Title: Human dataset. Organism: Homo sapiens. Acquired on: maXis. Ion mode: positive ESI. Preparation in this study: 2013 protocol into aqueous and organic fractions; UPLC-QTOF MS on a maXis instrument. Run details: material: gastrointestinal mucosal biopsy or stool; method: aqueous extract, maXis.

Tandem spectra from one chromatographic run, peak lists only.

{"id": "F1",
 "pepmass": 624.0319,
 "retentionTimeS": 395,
 "peaks": [[622.0283,999],[540.0043,123],[477.9879,60],[558.0137,40],[475.9918,35],[393.9681,35],[624.0317,30],[455.9862,26],[413.9754,23]]}

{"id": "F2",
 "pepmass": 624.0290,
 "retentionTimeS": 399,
 "peaks": [[622.0285,999],[540.0052,122],[477.9893,49],[558.0148,36],[475.9918,29],[393.9697,25],[624.0320,22],[455.9879,21],[413.9762,20]]}

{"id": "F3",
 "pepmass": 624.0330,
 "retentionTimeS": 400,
 "peaks": [[622.0285,999],[540.0054,145],[477.9887,60],[558.0160,47],[475.9923,40],[413.9731,37],[455.9873,35],[393.9694,35],[624.0327,33],[415.9710,26]]}

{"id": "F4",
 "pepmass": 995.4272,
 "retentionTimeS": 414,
 "peaks": [[129.1025,999],[120.0797,734],[110.0708,563],[684.3762,539],[136.0751,514],[724.4180,436],[356.2208,330],[212.1061,296],[276.1259,293],[151.0876,291]]}

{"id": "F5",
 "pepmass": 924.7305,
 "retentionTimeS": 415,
 "peaks": [[136.0760,999],[231.0983,835],[120.0806,815],[129.1031,782],[922.0112,713],[237.1348,473],[201.1218,369],[378.1721,369],[685.1188,366],[244.0846,359]]}

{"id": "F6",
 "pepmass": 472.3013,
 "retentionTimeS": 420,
 "peaks": [[472.3002,999],[454.2968,160],[455.2875,133],[397.2534,111],[123.1435,101],[207.0327,95],[254.1998,95],[222.1406,91],[435.2535,89],[291.0445,83]]}

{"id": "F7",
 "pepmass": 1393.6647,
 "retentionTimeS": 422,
 "peaks": [[244.0924,999],[246.1051,897],[357.1374,867],[470.2191,454],[571.2565,434],[133.0622,370],[230.0845,290],[682.3016,286],[1286.6163,276],[314.1629,256]]}

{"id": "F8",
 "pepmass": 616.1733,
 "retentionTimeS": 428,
 "peaks": [[616.1733,999],[557.1642,369],[558.1614,107],[559.1662,79],[614.1796,61],[177.1102,44],[498.1526,42],[555.1669,37],[556.1746,22],[453.4897,20]]}

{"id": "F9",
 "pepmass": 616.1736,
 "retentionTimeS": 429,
 "peaks": [[616.1746,999],[557.1624,474],[558.1647,170],[614.1779,66],[559.1667,53],[555.1658,49],[498.1433,44],[499.1566,34],[133.0854,21],[598.1792,17]]}

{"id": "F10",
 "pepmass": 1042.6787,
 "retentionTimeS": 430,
 "peaks": [[229.0789,999],[136.0738,890],[244.0943,824],[357.1412,766],[129.1021,760],[120.0802,673],[299.1205,496],[246.1078,487],[470.2203,450],[417.2008,430]]}

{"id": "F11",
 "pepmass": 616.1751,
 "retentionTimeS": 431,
 "peaks": [[616.1749,999],[557.1622,473],[558.1645,184],[614.1789,66],[498.1500,53],[559.1686,31],[555.1646,31],[499.1545,13],[598.1638,12],[543.1475,10]]}

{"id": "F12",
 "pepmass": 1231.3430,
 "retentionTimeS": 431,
 "peaks": [[615.1687,999],[616.1708,860],[1231.3497,318],[571.1708,302],[617.1826,255],[317.1364,195],[399.1865,145],[229.1238,135],[498.1449,131],[299.1253,130]]}

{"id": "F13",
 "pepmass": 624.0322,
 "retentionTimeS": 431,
 "peaks": [[622.0283,999],[540.0048,129],[477.9873,62],[558.0144,55],[393.9716,34],[475.9910,31],[331.9523,26],[455.9890,24],[415.9707,23],[624.0342,22]]}

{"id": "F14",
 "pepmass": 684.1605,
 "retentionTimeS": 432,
 "peaks": [[622.0269,999],[656.1635,959],[594.1691,783],[657.1655,740],[521.1386,663],[638.1438,366],[623.0327,322],[522.1418,213],[595.1761,206],[540.0050,172]]}

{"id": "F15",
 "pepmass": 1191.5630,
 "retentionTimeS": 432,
 "peaks": [[244.0895,999],[357.1367,815],[246.1075,803],[470.2167,648],[228.1332,616],[191.1005,471],[133.0599,449],[357.1694,448],[229.0798,444],[173.0932,434]]}

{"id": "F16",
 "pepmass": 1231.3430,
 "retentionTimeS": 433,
 "peaks": [[615.1657,999],[616.1730,564],[1231.3546,462],[571.1773,298],[498.1451,186],[617.1760,186],[572.1764,143],[1229.3588,131],[618.1891,78],[120.0842,69]]}

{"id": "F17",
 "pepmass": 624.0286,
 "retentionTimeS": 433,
 "peaks": [[622.0284,999],[540.0035,135],[477.9872,59],[558.0168,42],[475.9940,36],[393.9687,36],[624.0313,33],[455.9865,26],[413.9747,25],[541.0085,22]]}

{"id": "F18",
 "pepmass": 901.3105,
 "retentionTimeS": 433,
 "peaks": [[616.1712,999],[617.1787,411],[129.1051,193],[120.0780,171],[618.1834,136],[616.2399,106],[185.1656,91],[240.1290,89],[201.1231,83],[231.1145,80]]}

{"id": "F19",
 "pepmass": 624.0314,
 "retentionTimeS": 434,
 "peaks": [[622.0285,999],[540.0049,113],[477.9883,51],[558.0151,46],[393.9706,36],[475.9943,34],[624.0317,27],[331.9527,25],[455.9865,22],[541.0061,22]]}

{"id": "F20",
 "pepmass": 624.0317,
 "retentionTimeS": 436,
 "peaks": [[622.0290,999],[540.0053,136],[558.0168,57],[477.9884,49],[455.9870,42],[393.9705,41],[475.9935,38],[541.0057,26],[413.9776,26],[624.0336,22]]}

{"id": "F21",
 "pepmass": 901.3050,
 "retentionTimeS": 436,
 "peaks": [[616.1740,999],[617.1799,477],[618.1754,134],[504.2622,96],[129.1030,95],[506.3058,84],[557.2892,82],[136.0755,82],[215.1465,81],[432.2364,80]]}

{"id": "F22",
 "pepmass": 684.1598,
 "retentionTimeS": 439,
 "peaks": [[622.0262,999],[656.1638,446],[521.1405,417],[594.1684,397],[522.1391,342],[657.1654,322],[540.0018,222],[638.1508,222],[188.1004,191],[626.1530,188]]}

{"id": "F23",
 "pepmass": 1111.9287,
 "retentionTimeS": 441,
 "peaks": [[244.0909,999],[357.1381,811],[136.0756,413],[328.1489,386],[246.1068,375],[120.0824,364],[229.0816,337],[231.1051,328],[339.1672,322],[201.0871,319]]}

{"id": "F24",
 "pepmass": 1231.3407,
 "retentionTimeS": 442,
 "peaks": [[615.1702,999],[616.1740,784],[1231.3506,688],[204.0887,309],[617.1675,306],[399.1926,288],[129.1011,278],[978.4166,273],[1202.8580,253],[1187.5356,233]]}

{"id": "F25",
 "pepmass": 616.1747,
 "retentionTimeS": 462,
 "peaks": [[616.1742,999],[557.1625,385],[558.1631,127],[614.1805,65],[559.1645,44],[555.1636,38],[498.1469,38],[499.1493,30],[556.9700,12],[574.1424,12]]}

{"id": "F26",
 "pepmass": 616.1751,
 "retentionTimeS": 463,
 "peaks": [[616.1749,999],[557.1614,447],[558.1660,183],[614.1774,56],[498.1470,55],[559.1696,44],[555.1683,35],[499.1471,19],[543.1650,19],[129.0997,17]]}

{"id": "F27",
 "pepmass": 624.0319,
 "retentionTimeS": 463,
 "peaks": [[622.0287,999],[540.0042,139],[477.9888,54],[558.0146,44],[475.9927,36],[393.9683,35],[455.9844,34],[624.0318,34],[413.9747,28],[415.9704,21]]}

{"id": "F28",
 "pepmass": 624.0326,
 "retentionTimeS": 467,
 "peaks": [[622.0288,999],[540.0054,147],[558.0166,59],[477.9893,56],[475.9922,37],[393.9691,37],[455.9856,28],[624.0308,26],[413.9752,25],[415.9702,23]]}

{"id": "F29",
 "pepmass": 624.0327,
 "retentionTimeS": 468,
 "peaks": [[622.0294,999],[540.0059,133],[477.9891,51],[558.0146,43],[393.9702,34],[475.9920,33],[455.9860,27],[624.0328,25],[413.9752,23],[541.0111,21]]}

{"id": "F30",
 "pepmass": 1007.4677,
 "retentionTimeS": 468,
 "peaks": [[120.0810,999],[772.9738,396],[129.1065,393],[316.1140,327],[242.1516,314],[840.3836,312],[889.5833,312],[216.1397,307],[216.0963,304],[940.0548,302]]}

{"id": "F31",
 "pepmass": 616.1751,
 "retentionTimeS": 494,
 "peaks": [[616.1754,999],[557.1609,476],[558.1591,308],[498.1438,151],[555.1603,108],[614.1942,102],[102.0691,98],[559.1658,68],[540.0049,59],[177.1102,54]]}

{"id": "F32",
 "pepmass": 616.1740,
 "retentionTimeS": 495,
 "peaks": [[616.1740,999],[557.1639,451],[558.1642,185],[498.1457,89],[499.1492,65],[540.0325,59],[544.1320,54],[267.1320,44],[497.1568,44],[112.9889,43]]}

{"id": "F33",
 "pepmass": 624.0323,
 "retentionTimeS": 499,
 "peaks": [[622.0284,999],[540.0035,151],[477.9880,58],[558.0153,48],[455.9868,41],[393.9702,41],[475.9920,33],[624.0311,29],[413.9779,21],[415.9718,20]]}

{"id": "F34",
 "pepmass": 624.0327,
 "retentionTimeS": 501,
 "peaks": [[622.0282,999],[540.0051,128],[477.9880,56],[558.0131,51],[455.9870,33],[624.0353,30],[393.9720,28],[475.9909,28],[331.9535,27],[413.9746,23]]}

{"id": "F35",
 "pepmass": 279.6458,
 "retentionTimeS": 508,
 "peaks": [[184.0732,999],[112.9911,582],[162.9470,524],[104.1069,343],[136.9297,343],[180.9570,329],[166.0648,226],[192.9565,206],[118.9208,182],[154.9405,182]]}

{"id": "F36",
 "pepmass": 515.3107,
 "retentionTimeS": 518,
 "peaks": [[459.2467,999],[104.1077,376],[313.2720,277],[146.9818,170],[478.3268,153],[460.2493,89],[184.0717,58],[479.3343,54],[415.2218,49],[162.9467,46]]}

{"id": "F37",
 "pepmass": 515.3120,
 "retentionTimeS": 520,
 "peaks": [[459.2474,999],[104.1078,430],[313.2724,232],[146.9815,185],[478.3261,135],[460.2511,102],[162.9456,68],[184.0744,67],[180.9561,66],[479.3308,57]]}

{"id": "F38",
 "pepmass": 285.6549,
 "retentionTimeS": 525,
 "peaks": [[184.0735,999],[112.9929,663],[162.9439,402],[192.9573,402],[104.1056,301],[136.9302,289],[118.9190,273],[198.9645,255],[154.9422,249],[131.0015,222]]}

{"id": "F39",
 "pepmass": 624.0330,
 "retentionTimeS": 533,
 "peaks": [[622.0287,999],[540.0043,143],[477.9862,54],[558.0148,51],[455.9857,41],[393.9707,32],[475.9923,31],[624.0344,31],[415.9730,28],[413.9763,23]]}

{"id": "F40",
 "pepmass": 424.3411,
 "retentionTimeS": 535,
 "peaks": [[424.3391,999],[339.2300,127],[283.1897,118],[184.0742,105],[144.1004,104],[123.1127,91],[265.1351,80],[295.1923,77],[135.1183,75],[169.0207,74]]}

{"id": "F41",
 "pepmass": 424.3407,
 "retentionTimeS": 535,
 "peaks": [[424.3402,999],[144.1027,139],[184.0744,132],[147.1179,122],[295.1913,121],[130.9975,116],[121.1019,115],[190.1641,111],[263.2349,108],[146.9753,102]]}

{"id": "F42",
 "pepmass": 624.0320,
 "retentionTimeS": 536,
 "peaks": [[622.0295,999],[540.0062,136],[477.9878,54],[558.0175,44],[393.9700,38],[455.9866,35],[475.9949,32],[624.0309,22],[541.0093,21]]}

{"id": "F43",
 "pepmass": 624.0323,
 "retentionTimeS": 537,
 "peaks": [[622.0287,999],[540.0060,144],[477.9880,53],[558.0146,49],[455.9866,41],[393.9695,39],[475.9937,37],[413.9752,33],[624.0289,26],[351.9607,26]]}

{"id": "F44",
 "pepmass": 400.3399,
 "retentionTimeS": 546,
 "peaks": [[400.3391,999],[117.9591,447],[115.9642,425],[341.2686,358],[247.9392,290],[243.9478,269],[332.9325,265],[119.9576,241],[290.9290,233],[133.9702,218]]}

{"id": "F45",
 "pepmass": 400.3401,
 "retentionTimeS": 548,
 "peaks": [[400.3397,999],[341.2665,373],[144.1017,149],[115.9634,108],[117.9608,86],[257.2501,83],[247.9365,76],[342.2734,73],[239.2373,63],[116.9700,55]]}

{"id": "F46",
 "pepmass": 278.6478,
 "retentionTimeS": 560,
 "peaks": [[136.9312,999],[154.9400,315],[118.9237,287],[228.9810,239],[172.9516,235],[192.9579,194],[149.0234,129],[210.9659,126],[174.9499,123],[168.9819,67]]}

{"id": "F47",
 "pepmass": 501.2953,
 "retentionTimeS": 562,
 "peaks": [[461.2619,999],[341.3064,661],[477.2283,352],[290.9353,244],[443.2523,244],[459.2151,228],[192.9578,204],[495.2450,193],[308.9426,184],[136.9324,181]]}

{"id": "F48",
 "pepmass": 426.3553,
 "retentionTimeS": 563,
 "peaks": [[426.3542,999],[367.2834,167],[144.0992,139],[95.0930,95],[135.1159,95],[337.2104,90],[161.9589,85],[308.9291,81],[313.2664,80],[358.9060,79]]}

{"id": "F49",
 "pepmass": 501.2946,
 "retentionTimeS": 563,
 "peaks": [[461.2585,999],[477.2316,307],[443.2480,247],[459.2244,228],[341.3062,198],[290.9350,166],[210.9753,153],[195.0029,150],[168.1189,135],[381.3034,134]]}

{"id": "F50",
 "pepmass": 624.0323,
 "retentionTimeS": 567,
 "peaks": [[622.0291,999],[540.0043,148],[477.9867,65],[393.9711,51],[558.0139,50],[475.9928,49],[455.9862,32],[624.0325,30],[541.0063,28],[415.9711,22]]}

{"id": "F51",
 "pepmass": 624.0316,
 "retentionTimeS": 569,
 "peaks": [[622.0289,999],[540.0051,141],[477.9884,43],[558.0161,42],[475.9901,36],[393.9701,32],[624.0303,31],[455.9882,27],[413.9773,23],[331.9515,22]]}

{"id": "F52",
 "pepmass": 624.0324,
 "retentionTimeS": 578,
 "peaks": [[622.0289,999],[540.0060,131],[477.9890,44],[558.0165,36],[393.9692,31],[475.9930,29],[455.9859,27],[624.0300,25],[541.0090,21],[415.9720,21]]}

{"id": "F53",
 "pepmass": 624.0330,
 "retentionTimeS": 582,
 "peaks": [[622.0284,999],[540.0043,141],[477.9872,59],[558.0139,46],[455.9871,45],[475.9921,40],[393.9702,36],[624.0319,34],[331.9519,28]]}

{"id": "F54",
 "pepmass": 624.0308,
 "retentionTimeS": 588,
 "peaks": [[622.0282,999],[540.0051,140],[477.9890,61],[558.0141,44],[393.9707,39],[475.9917,34],[624.0342,29],[455.9849,29],[331.9508,24],[413.9737,21]]}

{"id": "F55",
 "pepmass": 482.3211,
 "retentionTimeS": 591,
 "peaks": [[341.3021,999],[342.3015,273],[310.3109,205],[165.1670,176],[97.1005,122],[98.9823,122],[409.0582,120],[371.3792,118],[267.2750,117],[378.3190,117]]}

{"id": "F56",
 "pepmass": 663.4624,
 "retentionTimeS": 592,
 "peaks": [[663.4634,999],[622.0262,654],[120.0821,230],[218.0985,170],[340.1808,158],[536.0070,158],[139.0342,154],[492.9826,152],[348.9991,143],[133.0802,139]]}

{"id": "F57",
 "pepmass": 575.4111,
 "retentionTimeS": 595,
 "peaks": [[575.4147,999],[133.0664,98],[193.1920,98],[184.0958,97],[393.2305,94],[358.7929,89],[128.0750,88],[186.1673,88],[461.1761,84],[485.2099,84]]}

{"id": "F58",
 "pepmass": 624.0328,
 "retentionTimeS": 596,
 "peaks": [[622.0283,999],[540.0034,141],[477.9887,54],[558.0152,52],[393.9709,39],[624.0322,35],[455.9857,32],[475.9940,32],[415.9732,27],[331.9516,23]]}

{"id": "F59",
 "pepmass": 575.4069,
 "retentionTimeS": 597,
 "peaks": [[575.4114,999],[572.5106,104],[533.2001,87],[408.2255,85],[111.1160,84],[313.2889,78],[367.0047,78],[410.3957,78],[304.3360,76],[259.9339,75]]}

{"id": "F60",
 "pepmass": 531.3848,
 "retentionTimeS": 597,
 "peaks": [[531.3839,999],[239.9090,124],[437.9277,110],[477.7165,107],[115.9635,105],[364.8841,101],[266.1083,100],[317.9560,100],[223.9479,97],[375.3093,92]]}
